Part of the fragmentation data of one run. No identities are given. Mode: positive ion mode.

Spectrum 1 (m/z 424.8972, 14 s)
M/Z	381.025	218.924	232.901	288.928	199.989	226.950	382.022	242.921	377.008	234.893	307.003	158.969	106.951	337.033	238.827	90.976	255.032	260.925
Int.	1000	161	121	109	100	76	72	70	64	62	59	58	56	51	50	49	47	45

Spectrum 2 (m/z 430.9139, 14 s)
M/Z	396.995	234.892	96.923	226.951	112.895	382.021	224.864	232.897	216.931	240.962	177.023	191.038	403.004	394.926	343.005	80.948	360.978	138.907
Int.	1000	376	361	316	297	190	187	187	177	171	149	149	146	136	130	127	127	123

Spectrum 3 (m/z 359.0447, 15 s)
M/Z	359.043	269.049	301.039	315.055	96.921	204.024	199.990	182.077	198.984	316.060	98.921	112.896	341.029	238.882	257.052	287.062	178.016	255.032
Int.	1000	146	77	65	54	47	39	27	27	23	22	22	20	20	19	19	18	18

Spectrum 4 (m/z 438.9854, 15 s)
M/Z	403.008	80.947	381.024	396.999	404.014	200.862	258.824	140.904	199.990	256.821	82.946	196.868	224.887	261.015	421.013	114.892	346.984	176.009
Int.	1000	225	207	90	79	78	78	73	61	60	54	52	45	40	40	39	39	37

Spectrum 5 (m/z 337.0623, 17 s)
M/Z	337.063	204.025	279.057	203.076	132.003	175.045	247.065	233.051	178.008	160.033	221.089	146.019	293.072	138.052	217.057	219.030	190.010	261.043
Int.	1000	115	77	53	32	25	25	24	21	17	17	14	14	13	11	11	8	8

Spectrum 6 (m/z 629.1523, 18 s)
M/Z	337.062	315.081	338.065	629.154	339.066	204.024
Int.	1000	124	124	51	24	23

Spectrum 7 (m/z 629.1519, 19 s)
M/Z	337.062	338.065	315.080	629.152	204.025
Int.	1000	137	108	97	22

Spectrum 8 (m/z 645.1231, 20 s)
M/Z	353.034	645.119	354.035	355.034	359.042	315.078
Int.	1000	142	112	99	46	42

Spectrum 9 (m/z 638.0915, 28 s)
M/Z	293.100	315.083	160.061	359.038	294.064	291.234	275.969	536.480	636.262	347.011	294.368	295.039	294.106	520.990	544.048	581.034
Int.	1000	399	323	144	137	127	113	113	113	110	96	86	76	76	72	62

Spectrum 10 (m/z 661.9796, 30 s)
M/Z	315.081	622.045	659.986	316.011	549.813	660.226	317.101	205.066	546.037	236.041	317.067	312.787	369.004	168.829	315.041	316.084	476.943	337.060
Int.	1000	222	191	152	132	119	109	98	90	85	85	80	80	78	75	72	72	70

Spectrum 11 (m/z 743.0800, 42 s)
M/Z	644.009	645.014	120.079	595.993	598.369	210.047	692.019	661.909	681.983	478.834	629.824	550.878	684.912	164.917	382.037	427.239	428.933	533.049
Int.	1000	211	111	108	105	100	92	89	81	78	78	76	76	65	65	65	62	62

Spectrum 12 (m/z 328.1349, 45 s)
M/Z	310.128	120.078	311.125	126.023	188.924	292.118	127.036	293.114	287.055	246.904	191.090	265.127	311.157	246.951	161.044	244.101	167.076
Int.	1000	225	149	136	120	111	101	98	89	85	76	76	76	73	66	54	51

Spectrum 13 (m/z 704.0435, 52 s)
M/Z	644.015	645.022	643.776	570.935	576.755	643.911	657.682	421.195	466.934	556.686	442.843	644.417
Int.	1000	408	130	124	120	97	90	84	84	80	67	53

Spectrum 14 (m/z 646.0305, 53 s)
M/Z	644.012	506.765	644.114	303.095	386.868	492.948	614.827	643.901	644.080	461.944	482.852
Int.	1000	70	64	61	54	44	41	39	39	30	26

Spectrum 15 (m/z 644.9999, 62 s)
M/Z	588.958	542.674	584.960	293.091	440.819	575.827	606.745	578.819	315.075	333.177	587.685	624.735	637.608	462.770
Int.	1000	940	818	788	727	727	697	667	637	637	576	545	545	485

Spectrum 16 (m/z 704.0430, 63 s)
M/Z	644.016	645.011	474.960	83.016	391.008	343.983	630.857	637.860	657.224	625.051	588.870	638.625	300.838	643.926
Int.	1000	211	149	92	87	79	76	68	57	54	51	51	43	43

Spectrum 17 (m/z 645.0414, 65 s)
M/Z	481.727	549.532	83.022	582.916	336.830	416.760	587.043	514.123	522.956
Int.	1000	359	311	311	262	252	214	194	165

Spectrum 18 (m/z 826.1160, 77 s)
M/Z	622.027	623.040	188.073	205.097	642.889	182.968	664.977	267.948	207.101	203.049	385.055	649.031	763.838	477.989	416.961	506.908	703.953	666.931
Int.	1000	416	281	238	135	110	95	85	83	80	80	80	75	73	70	70	68	65

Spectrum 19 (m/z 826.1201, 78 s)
M/Z	622.032	205.099	644.011	188.070	623.025	576.661	627.052	711.391	80.947	622.106	132.081	189.068	676.996	699.791	631.934	270.005	619.659	626.621
Int.	1000	389	246	244	107	82	82	80	68	64	57	55	51	51	47	45	43	39

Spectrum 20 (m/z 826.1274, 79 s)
M/Z	622.029	188.069	249.058	623.033	170.063	477.995	312.931	663.755	240.976	223.109	540.000	135.002	700.987	563.633	414.045	542.910	207.057	733.210
Int.	1000	107	102	96	62	58	55	54	48	47	47	45	45	44	43	43	39	39

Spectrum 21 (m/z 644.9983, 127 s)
M/Z	645.006	443.749	613.553	638.563	613.045	373.954	605.779	489.835	438.748	263.951	468.895
Int.	1000	633	608	532	493	430	405	392	354	316	316

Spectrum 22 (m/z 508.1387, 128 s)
M/Z	198.060	508.141	199.061	135.058	151.098	180.047	153.070	182.050	311.086	168.091	165.030	487.210	165.010	465.003	343.014	181.054	412.920	152.102
Int.	1000	299	279	218	188	181	144	141	124	117	107	107	97	94	87	77	74	70

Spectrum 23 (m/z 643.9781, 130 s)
M/Z	592.949	539.679	444.873	449.876	324.070	349.999	249.118	309.084	524.798	446.824
Int.	1000	696	652	608	587	565	478	478	456	369

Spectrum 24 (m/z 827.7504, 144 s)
M/Z	813.450	712.691	769.388	790.116	806.604	827.747	211.095	702.108	656.808	809.505	350.183	600.846	664.120	823.376	764.768	769.878	565.782	685.012
Int.	1000	739	724	724	695	695	681	666	637	637	565	565	565	536	522	522	493	478

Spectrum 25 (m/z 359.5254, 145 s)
M/Z	120.081	322.189	175.118	112.088	210.122	254.159	354.196	287.147	191.102	157.108	245.128	274.153	323.191	305.175	86.059	130.109	184.108	237.137
Int.	1000	583	323	321	293	250	207	187	154	151	119	119	119	116	93	93	88	88

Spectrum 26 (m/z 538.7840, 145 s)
M/Z	538.783	536.289	530.274	237.137	463.166	132.080	264.864	392.119	535.943	398.472	501.152	510.733	206.890	402.204	435.169	486.995	529.776	374.206
Int.	1000	211	130	105	99	81	76	76	74	70	68	68	66	62	62	60	58	56

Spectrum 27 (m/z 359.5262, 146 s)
M/Z	120.081	322.188	329.667	210.122	330.171	254.161	175.117	305.161	218.138	324.190	307.167	262.158	195.111	169.105	86.061	130.098	274.173	158.094
Int.	1000	404	303	257	212	199	158	138	135	123	120	119	107	99	96	96	96	93

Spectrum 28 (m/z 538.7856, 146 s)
M/Z	538.785	402.218	536.619	509.255	321.165	530.267	340.984	348.132	494.909	387.182	480.739	175.116	413.183	425.224	158.090	536.114	169.104	82.944
Int.	1000	120	97	92	90	90	83	81	81	76	76	72	72	72	65	65	58	55

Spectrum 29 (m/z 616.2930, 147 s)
M/Z	540.010	610.621	608.332	616.299	477.986	187.073	478.261	352.943	289.942	300.115	411.985	141.067	433.989	610.298	478.768	123.002	292.916	164.960
Int.	1000	862	625	592	572	553	553	513	395	362	355	329	309	309	296	276	263	250

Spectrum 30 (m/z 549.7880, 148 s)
M/Z	549.790	110.072	540.781	486.897	502.284	159.091	160.092	533.400	538.378	296.141	467.982	517.123	216.108	241.158	357.137	542.665	472.246	534.019
Int.	1000	198	87	84	79	78	76	75	73	72	72	68	67	62	62	62	61	58

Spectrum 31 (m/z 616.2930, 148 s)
M/Z	378.219	159.076	314.998	272.140	548.282	585.625	478.498	608.830	86.093	611.282	188.077	228.910	393.958	271.925	331.951	344.667	539.885	204.974
Int.	1000	938	787	700	700	613	575	525	513	513	500	488	488	475	475	475	463	425

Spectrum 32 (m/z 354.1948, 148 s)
M/Z	120.081	175.119	210.125	322.186	254.159	195.111	193.145	217.132	209.143	348.191	116.071	305.162	348.856	321.667	238.139	245.126	264.153	158.092
Int.	1000	540	407	244	211	156	139	137	113	101	97	80	75	74	73	68	67	62

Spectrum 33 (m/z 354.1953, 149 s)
M/Z	120.081	210.126	175.120	254.162	322.187	348.193	321.670	349.185	195.115	305.164	176.116	155.082	351.218	237.135	211.125	130.097	235.114	274.150
Int.	1000	496	374	339	290	236	193	118	98	93	87	84	81	76	67	66	64	63

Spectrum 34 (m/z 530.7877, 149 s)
M/Z	530.788	452.732	404.212	522.268	116.071	105.067	190.112	453.232	157.111	361.185	315.008	522.787	177.109	203.980	217.132	495.258	81.044	232.979
Int.	1000	43	38	38	33	32	32	32	31	30	28	28	25	25	25	25	24	24

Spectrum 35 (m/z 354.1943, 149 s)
M/Z	120.080	210.124	175.117	322.190	254.162	264.155	162.116	321.677	121.083	348.853	217.136	323.186	344.989	348.184	195.111	167.112	218.138	274.154
Int.	1000	510	365	227	196	188	155	152	126	126	119	109	99	89	88	83	78	73

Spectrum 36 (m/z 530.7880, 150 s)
M/Z	530.789	419.728	255.170	521.918	140.081	521.749	522.277	192.111	209.139	346.884	422.873	490.032	257.135	298.675	518.204	231.146	481.013	226.166
Int.	1000	69	61	52	44	42	42	41	41	41	39	39	37	36	36	34	34	33

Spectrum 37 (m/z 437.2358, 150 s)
M/Z	437.239	232.985	269.161	278.084	401.000	142.066	175.034	263.148	403.077	394.239	290.053	322.833	337.098	226.972	281.164	285.967	160.994	394.868
Int.	1000	93	91	76	71	65	65	63	61	60	53	53	48	47	47	47	43	43

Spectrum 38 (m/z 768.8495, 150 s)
M/Z	768.846	645.332	445.254	675.823	574.293	758.422	187.075	159.075	646.346	759.852	256.096	302.113	331.120	760.346	313.113	544.301	760.975	760.413
Int.	1000	336	187	150	106	95	82	81	73	70	68	68	59	56	53	53	49	48

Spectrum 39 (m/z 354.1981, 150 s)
M/Z	120.081	210.122	175.120	322.190	254.153	348.189	194.127	212.138	299.173	209.140	218.146	259.158	264.141	264.998	330.980	121.082	348.851	295.017
Int.	1000	923	579	470	459	437	388	383	344	257	240	240	240	240	240	229	213	180

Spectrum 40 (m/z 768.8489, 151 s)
M/Z	768.850	645.332	758.418	574.288	187.071	274.111	646.323	460.172	136.078	239.106	331.123	182.082	445.256	575.228	388.233	446.260	632.216	284.086
Int.	1000	238	196	102	97	76	73	69	68	66	62	59	53	47	44	43	41	38

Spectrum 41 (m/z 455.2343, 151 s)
M/Z	455.234	414.195	331.200	226.153	110.070	285.138	285.119	276.075	257.140	432.215	280.139	414.917	287.932	394.954	401.288	120.084	224.855	311.925
Int.	1000	267	264	245	212	133	130	121	115	112	109	103	100	100	100	97	97	97

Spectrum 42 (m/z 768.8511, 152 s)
M/Z	768.850	645.333	182.082	758.415	239.102	646.334	675.817	759.831	574.292	165.052	445.243	760.339	187.069	440.181	136.076	460.161	388.235	137.083
Int.	1000	157	144	94	92	80	78	69	68	62	60	60	55	50	48	48	43	41

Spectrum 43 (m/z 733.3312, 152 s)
M/Z	645.330	733.326	136.076	182.083	445.249	193.098	574.303	239.100	690.251	165.053	727.858	197.054	216.097	708.239	391.143	525.163	690.892	214.115
Int.	1000	1000	500	486	406	344	319	283	250	235	235	232	232	228	225	207	199	196

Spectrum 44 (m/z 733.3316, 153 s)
M/Z	733.330	182.082	136.075	645.330	239.107	240.130	337.155	440.178	497.196	240.116	183.083	684.609	277.116	604.301	242.057	646.326	731.431	274.097
Int.	1000	702	558	489	380	289	266	262	249	230	223	190	180	177	171	171	167	161

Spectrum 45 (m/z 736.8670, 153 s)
M/Z	182.083	734.371	239.103	733.322	645.330	136.076	165.049	733.828	632.295	302.096	382.176	445.252	268.138	259.104	353.146	732.573	635.726	698.537
Int.	1000	437	400	369	329	308	283	240	231	219	212	191	182	178	166	163	154	154

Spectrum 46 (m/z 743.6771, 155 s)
M/Z	743.674	680.849	737.991	737.668	230.078	182.079	740.287	680.352	244.105	141.069	654.302	699.916	740.387	737.327	577.857	644.076	88.039	642.945
Int.	1000	254	153	128	110	92	89	81	78	68	68	68	68	64	63	63	61	61

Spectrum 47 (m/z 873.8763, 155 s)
M/Z	674.342	527.274	777.377	596.285	811.988	440.181	498.194	532.959	578.195	723.285	287.078	716.927	865.372	354.182	823.769	110.071	331.147	336.179
Int.	1000	846	588	423	423	392	392	392	392	392	382	382	382	371	371	361	361	361

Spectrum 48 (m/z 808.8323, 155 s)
M/Z	808.830	645.332	759.850	256.090	761.263	645.278	758.402	187.068	576.207	750.366	743.336	354.064	82.945	454.159	543.170	744.002	760.347	478.838
Int.	1000	385	279	253	178	168	160	132	129	129	114	106	96	96	96	96	93	90

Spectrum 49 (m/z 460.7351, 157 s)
M/Z	263.139	460.739	369.254	329.676	350.167	197.080	378.206	351.168	378.709	424.227	437.731	339.205	450.097	451.734	178.089	420.945	264.147	313.184
Int.	1000	203	143	123	117	106	104	97	97	86	82	80	78	78	73	71	69	69

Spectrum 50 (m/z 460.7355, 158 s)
M/Z	263.140	460.735	378.197	264.133	350.170	173.071	304.170	329.666	421.362	405.491	321.153	330.168	307.142	458.000	198.047	369.183	207.111	390.058
Int.	1000	295	175	174	140	85	81	78	77	75	72	72	70	69	67	67	65	64

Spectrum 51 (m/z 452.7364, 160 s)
M/Z	263.138	254.160	408.239	361.195	321.667	350.165	452.732	370.206	264.138	356.702	322.174	409.240	263.101	290.968	176.111	217.077	237.129	322.669
Int.	1000	175	174	167	147	145	144	127	87	87	83	80	78	75	68	63	63	63

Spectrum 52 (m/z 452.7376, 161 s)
M/Z	263.140	452.739	370.199	264.143	350.168	370.701	444.229	443.726	361.694	408.234	361.194	313.171	321.667	363.214	409.230	429.732	211.154	347.194
Int.	1000	188	178	142	93	93	93	87	76	75	73	55	52	40	38	38	35	32

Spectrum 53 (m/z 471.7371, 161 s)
M/Z	86.096	132.105	456.706	305.117	453.346	245.190	435.344	160.093	386.134	439.379	212.037	387.002	437.209	369.141	192.068	383.187	457.207	186.926
Int.	1000	795	590	451	385	336	328	320	320	320	312	312	303	295	271	262	262	254

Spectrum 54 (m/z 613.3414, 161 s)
M/Z	613.339	263.138	577.280	120.078	415.207	110.073	237.133	520.954	575.247	498.776	527.744	421.068	577.792	197.106	129.067	551.256	580.024	607.517
Int.	1000	102	96	92	88	82	72	67	67	66	66	61	61	60	57	57	57	55

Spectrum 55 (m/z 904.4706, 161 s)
M/Z	904.460	375.178	785.156	558.209	853.734	894.242	722.383	750.808	209.138	625.321	854.403	423.341	646.023	798.695	887.773	351.169	506.204	890.385
Int.	1000	187	187	172	172	161	154	139	135	135	135	127	124	124	124	116	116	116

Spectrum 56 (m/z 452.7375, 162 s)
M/Z	263.140	452.740	370.202	264.142	408.236	120.080	321.673	210.146	350.173	356.200	336.229	312.667	370.702	361.699	380.238	443.734	326.281	361.194
Int.	1000	183	129	128	118	86	80	77	72	71	64	60	60	53	53	51	50	49

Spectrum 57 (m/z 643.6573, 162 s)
M/Z	201.122	173.132	229.100	638.001	581.265	300.105	426.260	458.242	527.740	485.243	195.091	239.074	605.776	168.095	175.033	458.979	384.091	399.050
Int.	1000	713	465	465	426	416	416	396	386	367	357	357	347	317	297	287	277	277

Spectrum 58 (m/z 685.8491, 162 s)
M/Z	605.798	591.618	419.239	591.960	540.265	592.295	615.798	213.084	415.205	508.618	214.088	655.829	393.190	515.204	540.602	603.218	623.556	534.268
Int.	1000	947	604	604	584	560	420	401	367	367	362	357	328	328	300	280	275	261

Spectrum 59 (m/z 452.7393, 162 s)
M/Z	263.140	264.145	350.169	443.738	254.162	435.333	370.198	452.735	408.235	347.197	162.118	430.236	361.191	124.098	158.104	312.667	195.119	416.192
Int.	1000	203	171	151	147	122	100	100	89	84	57	56	53	51	51	49	48	46

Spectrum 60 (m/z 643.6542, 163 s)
M/Z	201.132	640.611	173.135	640.309	544.191	315.004	121.083	618.907	401.204	416.172	256.092	480.396	510.232	571.951	154.058	447.061	566.277	608.017
Int.	1000	873	800	800	782	764	673	655	636	636	618	618	600	600	582	582	582	582

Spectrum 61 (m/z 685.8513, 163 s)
M/Z	591.948	685.848	437.227	592.303	605.799	540.266	540.930	606.288	591.997	643.930	541.268	655.829	592.567	655.333	324.200	419.249	660.535	663.874
Int.	1000	751	596	484	416	398	385	335	323	310	304	304	292	292	280	273	273	273

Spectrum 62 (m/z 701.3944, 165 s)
M/Z	701.394	644.007	252.959	389.061	149.114	406.150	562.901	432.931	583.355	585.805	239.083	419.060	625.041	657.727	292.089	201.120	392.953	459.940
Int.	1000	788	117	100	90	88	85	78	78	75	73	73	73	73	70	68	62	62

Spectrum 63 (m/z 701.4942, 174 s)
M/Z	701.491	644.010	367.056	645.004	698.538	363.189	503.222	699.085	83.022	509.081	563.762	610.629	226.075	292.106	479.092	552.562	645.061	470.239
Int.	1000	823	107	87	85	83	81	81	75	73	73	69	62	62	60	60	60	58

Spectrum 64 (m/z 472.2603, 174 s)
M/Z	472.255	464.895	314.042	262.124	136.076	158.102	314.896	142.939	449.064	443.014	296.958	367.978	415.249	321.065	420.122	469.911	119.001	377.152
Int.	1000	119	113	108	88	82	80	70	70	67	64	64	64	62	62	59	57	54

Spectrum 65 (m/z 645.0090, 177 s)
M/Z	645.013	544.021	322.977	642.322	642.019	345.998	268.960	260.000	426.916	235.085	519.839	587.250	436.905	341.030	566.859	643.376	505.200	465.987
Int.	1000	667	514	500	472	458	417	403	375	347	347	333	319	306	292	278	264	222

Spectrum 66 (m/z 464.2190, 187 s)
M/Z	464.219	297.122	331.162	270.989	306.702	291.160	378.859	449.483	432.032	101.024	162.084	447.239	360.977	135.004	280.191	279.116	419.988	340.183
Int.	1000	216	97	75	75	72	70	63	58	57	57	55	52	49	49	48	46	45

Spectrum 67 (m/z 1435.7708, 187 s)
M/Z	274.092	366.144	204.087	168.065	1425.687	138.054	292.097	1426.406	1099.191	1411.836	1414.513	1430.878	1342.880	1432.391	984.136	1431.871	824.897	1431.237
Int.	1000	738	612	564	384	340	279	269	265	262	259	259	245	245	238	231	224	224

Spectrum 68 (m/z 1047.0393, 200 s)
M/Z	343.211	274.092	1047.043	186.074	204.087	187.144	254.160	161.093	328.222	292.107	189.085	215.138	344.210	217.086	1042.535	1043.012	144.070	120.081
Int.	1000	910	602	499	455	390	367	357	354	333	310	287	266	256	225	225	220	209

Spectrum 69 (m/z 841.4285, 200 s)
M/Z	343.209	215.138	187.144	344.211	837.834	328.224	838.032	272.170	217.134	427.289	120.081	838.236	277.117	84.046	254.160	838.436	358.211	216.140
Int.	1000	387	262	165	153	153	137	119	117	116	111	102	100	82	81	65	63	57

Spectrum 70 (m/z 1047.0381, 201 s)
M/Z	274.097	343.208	204.087	1047.035	328.222	292.105	161.093	1043.149	186.074	187.142	104.054	217.084	138.053	957.031	168.064	1022.907	218.079	235.113
Int.	1000	941	884	709	486	465	278	278	272	249	244	242	226	219	213	208	203	201

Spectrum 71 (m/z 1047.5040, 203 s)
M/Z	343.208	204.088	274.092	328.221	138.053	992.142	215.141	1030.750	173.130	277.120	465.247	129.101	997.156	1044.397	992.519	1026.147	1036.671	1043.181
Int.	1000	766	450	246	188	165	160	158	155	151	151	139	135	132	130	130	130	128

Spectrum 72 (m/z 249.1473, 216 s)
M/Z	249.146	222.000	119.083	224.966
Int.	1000	89	57	46

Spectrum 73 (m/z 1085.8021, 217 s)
M/Z	288.155	1085.794	204.089	440.212	1084.275	186.077	1022.549	138.052	289.161	1031.689	416.217	136.074	1079.663	168.063	1058.409	1084.040	216.099	242.186
Int.	1000	816	368	365	340	336	327	317	314	305	279	276	273	267	263	257	248	248

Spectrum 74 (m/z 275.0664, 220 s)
M/Z	275.067	256.266	268.890	134.079	257.262
Int.	1000	614	113	96	96

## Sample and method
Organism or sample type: Homo sapiens
MS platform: maXis
Preparation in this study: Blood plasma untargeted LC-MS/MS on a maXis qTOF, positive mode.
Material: blood plasma
Clinical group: after antibiotics
Time: 240 min after dosing
Treatment: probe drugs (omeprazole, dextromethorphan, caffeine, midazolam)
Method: LC-MS/MS positive mode maXis
Study: INN - Drug Metabolism Blood
Keywords: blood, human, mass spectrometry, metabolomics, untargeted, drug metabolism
